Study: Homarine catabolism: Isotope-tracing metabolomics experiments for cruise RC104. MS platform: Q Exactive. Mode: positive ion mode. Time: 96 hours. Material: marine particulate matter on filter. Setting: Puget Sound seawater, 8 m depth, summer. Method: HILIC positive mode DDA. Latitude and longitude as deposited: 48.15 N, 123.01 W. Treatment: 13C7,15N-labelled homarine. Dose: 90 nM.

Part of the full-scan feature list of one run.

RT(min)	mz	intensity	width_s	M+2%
1.88	209.117	2.4e4	40	-
1.88	312.201	2.2e4	21	-
1.88	255.174	2.1e4	18	-
1.88	278.159	2.0e4	43	-
1.88	416.264	2.0e4	43	-
1.88	171.117	2.0e4	51	-
1.88	250.164	1.9e4	19	-
1.88	374.289	1.9e4	15	-
1.88	185.081	1.8e4	15	-
1.88	289.248	1.8e4	6	-
1.88	388.232	1.8e4	12	-
1.88	251.127	1.5e4	33	-
1.88	456.295	1.5e4	34	-
1.88	338.196	1.5e4	34	-
1.90	117.055	4.5e4	21	-
1.90	231.138	4.4e4	46	-
1.90	215.127	3.0e4	13	-
1.90	272.149	2.7e4	43	-
1.90	367.211	2.5e4	31	-
1.90	227.127	2.4e4	31	-
1.90	171.138	1.9e4	21	-
1.90	310.149	1.8e4	37	-
1.90	255.122	1.8e4	25	-
1.90	235.133	1.6e4	29	-
1.90	135.117	1.6e4	31	-
1.90	273.148	1.5e4	19	-
1.90	376.196	1.5e4	34	-
1.93	356.206	4.4e4	52	-
1.93	398.217	4.4e4	38	-
1.93	233.102	4.0e4	21	-
1.93	236.112	3.1e4	27	-
1.93	268.139	2.6e4	25	-
1.93	183.101	2.4e4	32	-
1.93	286.164	2.4e4	50	-
1.93	297.126	1.8e4	16	-
1.93	243.138	1.6e4	38	-
1.93	348.165	1.5e4	15	-
1.93	241.143	1.5e4	18	-
1.93	278.196	1.3e4	10	-
1.95	172.133	4.5e4	32	-
1.95	296.170	4.4e4	26	-
1.95	264.144	4.0e4	29	-
1.95	283.175	3.9e4	19	-
1.95	430.228	3.2e4	18	-
1.95	246.170	2.8e4	33	-
1.95	272.185	2.6e4	38	-
1.95	346.233	2.5e4	21	-
1.95	376.269	2.1e4	22	-
1.95	442.227	1.9e4	19	-
1.95	173.096	1.8e4	32	-
1.95	214.143	1.5e4	25	-
1.95	281.138	1.5e4	7	-
1.95	143.106	1.3e4	15	-
1.98	184.169	4.4e4	31	-
1.98	84.058	4.3e4	113	-
1.98	176.070	4.1e4	27	-
1.98	389.193	3.6e4	28	-
1.98	218.138	1.7e4	50	-
1.98	102.034	1.4e4	13	-
1.98	116.107	1.3e4	7	-
1.98	562.321	1.2e4	20	-
2.00	428.264	6.4e4	47	-
2.00	258.170	4.8e4	18	-
2.00	213.112	4.8e4	31	-
2.00	402.284	1.8e4	19	-
2.00	208.169	1.5e4	22	-
2.00	145.985	1.3e4	26	-
2.00	234.185	1.3e4	19	-
2.02	284.185	4.7e4	37	-
2.02	230.138	4.6e4	16	-
2.02	211.096	4.0e4	38	-
2.02	374.253	3.4e4	39	-
2.02	200.128	3.1e4	37	-
2.02	290.268	1.7e4	33	-
2.02	293.138	1.4e4	12	-
2.02	128.107	1.4e4	23	-
2.05	221.117	4.6e4	22	-
2.05	394.170	2.7e4	19	-
2.05	228.123	2.5e4	16	-
2.05	219.057	2.1e4	13	-
2.05	438.215	2.0e4	10	-
2.05	126.091	1.7e4	34	-
2.05	224.164	1.3e4	16	-
2.07	246.206	3.1e4	23	-
2.07	256.154	3.1e4	40	-
2.07	226.128	3.0e4	17	-
2.07	302.159	2.2e4	31	-
2.07	282.206	1.6e4	12	-
2.07	165.068	1.5e4	14	-
2.07	201.112	1.4e4	25	-
2.07	185.096	1.4e4	7	-
2.07	212.164	1.3e4	9	-
2.10	239.127	4.7e4	45	-
2.10	422.201	3.2e4	22	-
2.10	191.091	3.1e4	17	-
2.10	328.223	1.8e4	16	-
2.13	135.101	3.2e4	35	-
2.13	174.149	3.2e4	25	-
2.13	203.106	2.7e4	52	-
2.13	356.170	2.5e4	26	-
2.13	157.133	2.3e4	18	-
2.13	158.117	1.6e4	22	-
2.13	142.122	1.6e4	32	-
2.13	286.212	1.5e4	22	-
2.13	341.195	1.3e4	7	-
2.15	332.217	6.6e4	22	-
2.15	391.208	5.1e4	17	-
2.15	174.112	4.4e4	22	-
2.15	336.191	3.8e4	22	-
2.15	318.181	3.1e4	22	-
2.15	173.128	3.0e4	17	-
2.15	280.190	2.4e4	9	-
2.15	247.169	2.4e4	20	-
2.15	453.343	2.3e4	20	-
2.15	267.195	2.3e4	14	-
2.15	325.199	2.0e4	20	-
2.15	436.200	1.8e4	7	-
2.15	249.185	1.7e4	10	-
2.15	399.260	1.7e4	19	-
2.15	103.087	1.3e4	11	-
2.15	107.061	1.3e4	20	-
2.17	333.205	6.2e4	56	-
2.17	217.104	4.8e4	16	-
2.17	432.205	3.8e4	14	-
2.17	289.128	2.9e4	13	-
2.17	534.290	2.9e4	33	-
2.17	310.185	1.8e4	12	-
2.17	340.267	1.7e4	16	-
2.17	474.292	1.4e4	14	-
2.17	281.098	1.4e4	10	-
2.17	407.228	1.3e4	7	-
2.17	114.558	1.3e4	10	-
2.20	356.191	6.2e4	11	-
2.20	324.165	3.3e4	21	-
2.20	138.091	2.6e4	25	-
2.20	508.238	1.8e4	13	-
2.20	180.044	1.5e4	38	-
2.20	342.154	1.5e4	20	-
2.22	152.128	5.5e4	19	-
2.22	368.191	4.3e4	13	-
2.22	373.244	4.3e4	24	-
2.22	146.060	3.8e4	27	-
2.22	282.154	3.7e4	25	-
2.22	101.079	2.5e4	19	-
2.22	328.196	1.6e4	10	-
2.22	351.216	1.5e4	10	-
2.22	62.982	1.3e4	12	-
2.22	228.069	1.3e4	19	-
2.22	125.038	1.1e4	14	-
2.24	249.126	5.8e4	14	-
2.24	283.138	3.6e4	11	-
2.24	403.253	3.3e4	24	-
2.24	335.221	2.7e4	9	-
2.24	124.076	1.7e4	27	-
2.24	254.175	1.7e4	9	-
2.24	340.259	1.5e4	10	-
2.24	273.253	1.5e4	10	-
2.24	201.127	1.5e4	14	-
2.24	112.076	1.4e4	8	-
2.27	167.106	3.9e4	52	-
2.27	102.092	3.3e4	36	-
2.27	211.133	2.2e4	13	-
2.27	444.281	2.1e4	17	-
2.27	317.149	2.0e4	7	-
2.27	182.117	2.0e4	36	-
2.27	227.143	1.9e4	10	-
2.27	357.203	1.8e4	6	-
2.29	294.206	6.3e4	10	-
2.29	115.095	5.1e4	20	-
2.29	109.076	4.7e4	25	-
2.29	129.102	4.1e4	19	-
2.29	329.149	4.1e4	10	-
2.29	259.169	3.7e4	10	-
2.29	492.323	1.7e4	23	-
2.29	83.066	1.5e4	64	-
2.31	292.175	4.4e4	17	-
2.31	396.186	2.0e4	9	-
2.31	126.055	1.7e4	18	-
2.34	398.201	6.6e4	8	-
2.34	516.210	5.5e4	8	-
2.34	335.133	5.4e4	7	-
2.34	382.170	4.0e4	11	-
2.34	366.202	3.8e4	25	-
2.34	110.060	3.4e4	28	-
2.34	202.144	3.1e4	8	-
2.34	393.213	2.7e4	16	-
2.34	320.163	2.2e4	14	-
2.34	304.165	2.0e4	9	-
2.34	464.249	1.6e4	15	-
2.34	180.102	1.6e4	15	-
2.34	193.133	1.5e4	21	-
2.36	389.239	4.6e4	11	-
2.36	430.266	4.5e4	9	-
2.36	187.112	4.1e4	7	-
2.36	111.081	3.5e4	9	-
2.36	255.122	3.2e4	7	-
2.36	260.185	3.2e4	8	-
2.36	116.071	2.8e4	11	-
2.36	332.170	2.6e4	53	-
2.36	137.060	2.2e4	40	-
